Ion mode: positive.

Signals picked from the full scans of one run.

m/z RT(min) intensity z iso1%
359.830 9.27 3.0e0 - -
138.970 9.28 8.1e0 - -
417.254 9.28 2.0e0 - -
112.965 9.28 1.8e1 - -
128.033 9.28 2.0e0 - -
241.885 9.30 3.0e1 - -
243.892 9.31 1.4e1 - -
239.894 9.31 5.1e0 - -
159.966 9.33 1.6e1 - -
117.962 9.33 1.0e1 - -
169.982 9.34 2.1e1 - -
282.238 9.34 4.1e0 - -
258.896 9.35 1.9e1 - -
110.519 9.36 6.1e0 - -
101.507 9.36 4.1e0 - -
143.962 9.37 2.3e1 - -
101.072 9.37 5.1e0 - -
144.983 9.37 5.1e0 - -
148.976 9.37 3.0e0 - -
111.985 9.38 2.8e1 - -
113.016 9.39 1.2e1 - -
146.985 9.39 4.1e0 - -
111.523 9.39 2.1e1 - -
114.968 9.39 8.1e0 - -
260.893 9.41 6.1e0 - -
112.521 9.42 1.4e1 - -
116.975 9.43 3.0e0 - -
156.970 9.44 1.7e1 - -
304.906 9.44 6.1e0 - -
117.959 9.45 1.3e1 - -
142.996 9.45 6.1e0 - -
110.519 9.45 6.1e0 - -
112.959 9.47 1.8e1 - -
153.990 9.47 1.0e1 - -
208.954 9.48 5.1e0 - -
111.520 9.49 2.0e1 - -
171.993 9.49 1.6e1 - -
112.967 9.49 1.3e1 - -
125.968 9.49 6.1e0 - -
287.886 9.49 6.1e0 - -
129.963 9.50 6.1e0 - -
101.505 9.50 5.5e0 - -
158.904 9.50 3.0e0 - -
184.987 9.51 2.5e1 - -
158.012 9.51 1.5e1 - -
138.986 9.51 5.1e0 - -
291.871 9.51 3.0e0 - -
141.000 9.52 1.5e1 - -
100.509 9.55 2.9e1 - -
117.934 9.55 5.3e0 - -
142.992 9.55 4.9e0 - -
101.069 9.56 5.1e0 - -
139.467 9.56 3.0e0 - -
109.525 9.56 3.0e0 - -
102.510 9.57 5.1e0 - -
111.983 9.58 2.2e1 - -
100.012 9.58 9.1e0 - -
154.993 9.60 2.4e1 - -
145.932 9.60 1.4e1 - -
241.883 9.61 2.6e1 - -
115.967 9.61 2.2e1 - -
139.992 9.61 3.0e1 - -
143.961 9.61 2.0e1 - -
153.968 9.61 8.1e0 - -
331.884 9.62 3.0e0 - -
112.519 9.63 1.5e1 - -
109.019 9.65 4.1e0 - -
391.823 9.65 3.0e0 - -
303.892 9.67 1.5e1 - -
364.134 9.67 3.0e0 - -
159.970 9.68 2.1e1 - -
112.961 9.68 2.0e1 - -
140.997 9.68 1.5e1 - -
101.013 9.68 6.1e0 - -
111.987 9.69 3.0e1 - -
147.975 9.69 7.1e0 - -
275.202 9.69 6.1e0 - -
129.952 9.70 4.1e0 - -
490.827 9.70 2.0e0 - -
101.510 9.71 6.6e0 - -
358.819 9.71 6.1e0 - -
170.983 9.71 3.0e0 - -
185.989 9.72 6.1e0 - -
169.983 9.72 2.0e1 - -
276.886 9.72 4.1e0 - -
111.521 9.74 2.2e1 - -
115.969 9.74 2.2e1 - -
274.871 9.74 7.1e0 - -
140.992 9.76 1.3e1 - -
275.886 9.76 9.1e0 - -
124.962 9.76 8.1e0 - -
102.031 9.76 7.1e0 - -
112.967 9.77 1.4e1 - -
117.963 9.77 1.2e1 - -
102.511 9.77 7.1e0 - -
153.011 9.77 4.1e0 - -
139.992 9.78 3.5e1 - -
313.920 9.78 4.4e0 - -
285.920 9.78 3.0e0 - -
110.520 9.78 1.1e1 - -
170.983 9.78 3.0e0 - -
101.513 9.79 6.1e0 - -
111.983 9.80 2.8e1 - -
303.888 9.83 1.1e1 - -
113.015 9.83 1.7e1 - -
100.015 9.83 1.0e1 - -
196.006 9.83 5.1e0 - -
102.136 9.83 5.1e0 - -
142.979 9.84 7.4e0 - -
124.961 9.84 5.1e0 - -
160.975 9.84 3.0e0 - -
115.967 9.85 2.4e1 - -
242.894 9.85 8.8e0 - -
158.008 9.86 1.4e1 - -
159.971 9.86 1.4e1 - -
114.976 9.86 9.1e0 - -
126.962 9.87 1.2e1 - -
102.034 9.87 5.2e0 - -
156.000 9.87 3.0e0 - -
149.959 9.88 8.1e0 - -
453.800 9.88 7.1e0 - -
370.830 9.88 4.1e0 - -
109.025 9.89 3.0e0 - -
182.992 9.89 2.1e1 - -
112.962 9.89 1.7e1 - -
284.915 9.89 7.1e0 - -
130.021 9.89 4.4e0 - -
153.985 9.90 1.0e1 - -
254.914 9.90 8.1e0 - -
111.519 9.91 1.6e1 - -
156.968 9.91 1.3e1 - -
167.994 9.91 7.6e0 - -
182.984 9.93 3.2e1 - -
110.524 9.93 7.1e0 - -
101.068 9.93 5.1e0 - -
111.522 9.94 2.5e1 - -
159.969 9.94 1.7e1 - -
258.897 9.94 1.5e1 - -
179.995 9.94 4.1e0 - -
114.014 9.94 3.0e0 - -
165.988 9.95 8.1e0 - -
178.988 9.95 3.0e0 - -
461.289 9.95 2.0e0 - -
113.018 9.96 1.5e1 - -
102.017 9.96 7.4e0 - -
142.992 9.96 6.1e0 - -
103.959 9.97 3.0e0 - -
110.519 10.00 7.1e0 - -
306.900 10.00 6.1e0 - -
241.891 10.00 3.0e1 - -
256.919 10.00 5.1e0 - -
282.917 10.00 5.1e0 - -
253.905 10.01 6.1e0 - -
171.997 10.02 1.3e1 - -
101.512 10.03 4.9e0 - -
139.988 10.04 3.1e1 - -
101.012 10.04 6.1e0 - -
137.989 10.05 7.1e0 - -
101.970 10.05 3.0e0 - -
258.892 10.07 1.8e1 - -
125.985 10.08 5.3e0 - -
161.979 10.08 3.0e0 - -
241.890 10.09 3.2e1 - -
114.978 10.09 8.6e0 - -
155.981 10.09 4.1e0 - -
178.996 10.10 4.1e0 - -
187.973 10.10 8.1e0 - -
191.180 10.10 7.1e0 - -
283.942 10.10 2.0e0 - -
391.779 10.10 2.0e0 - -
139.991 10.11 2.8e1 - -
117.938 10.11 5.1e0 - -
145.955 10.12 1.3e1 - -
156.969 10.12 1.3e1 - -
109.523 10.12 3.0e0 - -
115.968 10.13 2.7e1 - -
111.984 10.13 2.5e1 - -
213.893 10.13 6.1e0 - -
110.523 10.13 5.4e0 - -
114.972 10.14 1.2e1 - -
245.871 10.14 6.1e0 - -
101.018 10.14 5.4e0 - -
112.964 10.15 1.9e1 - -
139.987 10.16 2.8e1 - -
117.961 10.16 9.1e0 - -
360.332 10.16 5.1e0 - -
659.371 10.16 1.7e1 - -
101.971 10.16 6.1e0 - -
562.672 10.16 2.0e0 - -
122.964 10.16 2.0e0 - -
111.524 10.17 2.1e1 - -
368.150 10.17 1.5e1 - -
242.894 10.17 4.1e0 - -
153.018 10.18 2.0e0 - -
169.981 10.19 1.8e1 - -
731.301 10.19 1.3e1 - -
176.969 10.19 6.1e0 - -
143.964 10.20 2.1e1 - -
145.928 10.20 1.1e1 - -
101.507 10.20 5.8e0 - -
